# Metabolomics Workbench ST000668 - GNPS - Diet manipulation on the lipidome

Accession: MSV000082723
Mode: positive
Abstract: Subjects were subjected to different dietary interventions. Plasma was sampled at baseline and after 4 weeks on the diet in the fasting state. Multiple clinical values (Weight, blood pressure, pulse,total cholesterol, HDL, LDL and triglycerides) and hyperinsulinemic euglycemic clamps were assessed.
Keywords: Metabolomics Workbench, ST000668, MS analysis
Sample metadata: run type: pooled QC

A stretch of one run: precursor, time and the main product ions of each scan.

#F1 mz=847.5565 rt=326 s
BEGIN PEAKS
x=847.5654 y=0.22
x=711.4923 y=1.00
x=711.4559 y=0.04
x=708.5750 y=0.10
x=708.4585 y=0.08
x=708.4258 y=0.08
x=708.3878 y=0.05
x=707.5661 y=0.26
x=698.4998 y=0.67
x=679.5054 y=0.12
x=679.3940 y=0.07
x=679.3527 y=0.03
x=678.5065 y=0.20
x=670.4604 y=0.04
x=653.4407 y=0.32
x=648.4954 y=0.04
x=639.4562 y=0.04
x=631.3299 y=0.03
x=621.3426 y=0.18
x=524.5021 y=0.04
x=515.4609 y=0.03
x=219.1732 y=0.07
END PEAKS

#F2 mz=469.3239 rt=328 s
BEGIN PEAKS
x=469.3232 y=0.95
x=447.3922 y=0.09
x=447.3441 y=1.00
x=447.2889 y=0.05
x=429.3711 y=0.64
x=307.1921 y=0.14
x=289.1781 y=0.11
x=203.0268 y=0.06
x=167.0351 y=0.06
x=165.0888 y=0.14
x=163.1097 y=0.06
x=149.0231 y=0.53
END PEAKS

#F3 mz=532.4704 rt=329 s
BEGIN PEAKS
x=532.4674 y=0.11
x=515.4069 y=0.03
x=505.3865 y=0.03
x=478.3947 y=0.08
x=469.3641 y=1.00
x=469.3271 y=0.10
x=447.4064 y=0.03
x=447.3422 y=0.07
x=433.3557 y=0.24
x=432.3561 y=0.04
x=431.3528 y=0.02
x=429.3692 y=0.06
x=102.1273 y=0.08
END PEAKS

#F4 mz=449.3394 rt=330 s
BEGIN PEAKS
x=449.3384 y=0.16
x=436.3376 y=0.23
x=431.3839 y=0.02
x=391.2988 y=0.03
x=391.2830 y=0.07
x=279.1612 y=0.06
x=209.0832 y=0.05
x=191.0699 y=0.06
x=167.0319 y=0.07
x=149.0220 y=0.46
x=59.0854 y=0.04
x=59.0619 y=1.00
END PEAKS

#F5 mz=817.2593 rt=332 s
BEGIN PEAKS
x=817.2528 y=0.28
x=810.5979 y=0.43
x=792.5875 y=0.24
x=758.5638 y=0.26
x=701.5568 y=1.00
x=683.5493 y=0.02
x=564.3350 y=0.02
x=219.1735 y=0.03
x=184.0724 y=0.38
x=59.0621 y=0.12
END PEAKS

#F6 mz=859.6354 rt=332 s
BEGIN PEAKS
x=859.6359 y=0.16
x=817.5812 y=0.03
x=817.5416 y=0.05
x=817.2573 y=0.35
x=810.5966 y=0.43
x=799.5146 y=0.02
x=792.5879 y=0.27
x=758.5662 y=0.31
x=701.5562 y=1.00
x=688.3934 y=0.03
x=677.5458 y=0.02
x=675.5391 y=0.02
x=632.3275 y=0.02
x=625.5167 y=0.04
x=469.3644 y=0.06
x=469.3334 y=0.03
x=413.2644 y=0.47
x=219.1739 y=0.04
x=184.0730 y=0.20
END PEAKS

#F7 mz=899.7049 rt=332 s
BEGIN PEAKS
x=899.7012 y=0.15
x=890.5677 y=0.21
x=873.5442 y=0.15
x=859.6896 y=0.02
x=859.6265 y=0.17
x=817.5500 y=0.05
x=817.2571 y=0.20
x=810.6050 y=0.26
x=801.5780 y=0.02
x=792.5876 y=0.14
x=758.5694 y=0.17
x=701.5560 y=0.50
x=677.5547 y=0.02
x=613.5168 y=1.00
x=469.3646 y=0.05
x=469.3265 y=0.04
x=453.3340 y=0.26
x=413.2652 y=0.42
x=327.2892 y=0.07
x=184.0719 y=0.03
END PEAKS

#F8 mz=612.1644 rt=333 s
BEGIN PEAKS
x=612.1648 y=1.00
x=595.1401 y=0.46
x=589.2404 y=0.02
x=534.4664 y=0.24
x=534.4250 y=0.12
x=415.1300 y=0.08
x=373.0994 y=0.08
x=373.0826 y=0.09
x=371.1049 y=0.50
x=355.0684 y=0.62
x=307.1072 y=0.02
x=299.0593 y=0.83
x=297.0812 y=0.59
x=285.0100 y=0.09
x=281.0541 y=0.09
x=225.0448 y=0.23
x=223.0630 y=0.48
x=167.0533 y=0.07
x=149.0192 y=0.04
x=143.1164 y=0.04
END PEAKS

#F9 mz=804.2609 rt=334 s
BEGIN PEAKS
x=804.2590 y=0.60
x=801.9830 y=0.04
x=787.5339 y=0.04
x=786.5900 y=0.08
x=776.5642 y=0.20
x=776.5199 y=0.13
x=776.2288 y=1.00
x=741.1938 y=0.14
x=519.1378 y=0.04
x=503.1058 y=0.10
x=445.1181 y=0.14
x=429.0865 y=0.13
x=414.2690 y=0.05
x=413.2651 y=0.05
x=371.0998 y=0.26
x=359.0279 y=0.11
x=355.0690 y=0.24
x=299.0613 y=0.11
x=221.1800 y=0.06
x=220.1768 y=0.14
x=219.1734 y=0.15
x=184.0725 y=0.96
END PEAKS

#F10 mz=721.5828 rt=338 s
BEGIN PEAKS
x=721.5801 y=0.39
x=711.5386 y=1.00
x=704.5198 y=0.08
x=689.5535 y=0.13
x=652.4639 y=0.32
x=528.4724 y=0.20
x=184.0728 y=0.19
END PEAKS

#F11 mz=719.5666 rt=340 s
BEGIN PEAKS
x=719.5681 y=1.00
x=701.5543 y=0.01
x=568.3505 y=0.05
x=551.3272 y=0.41
x=495.2625 y=0.21
x=439.7132 y=0.01
x=439.2024 y=0.29
x=383.1399 y=0.11
x=327.0786 y=0.05
x=184.0723 y=0.52
x=125.0001 y=0.01
END PEAKS

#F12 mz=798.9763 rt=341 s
BEGIN PEAKS
x=780.5496 y=1.00
x=754.5334 y=0.30
x=730.5306 y=0.02
x=184.0723 y=0.31
END PEAKS
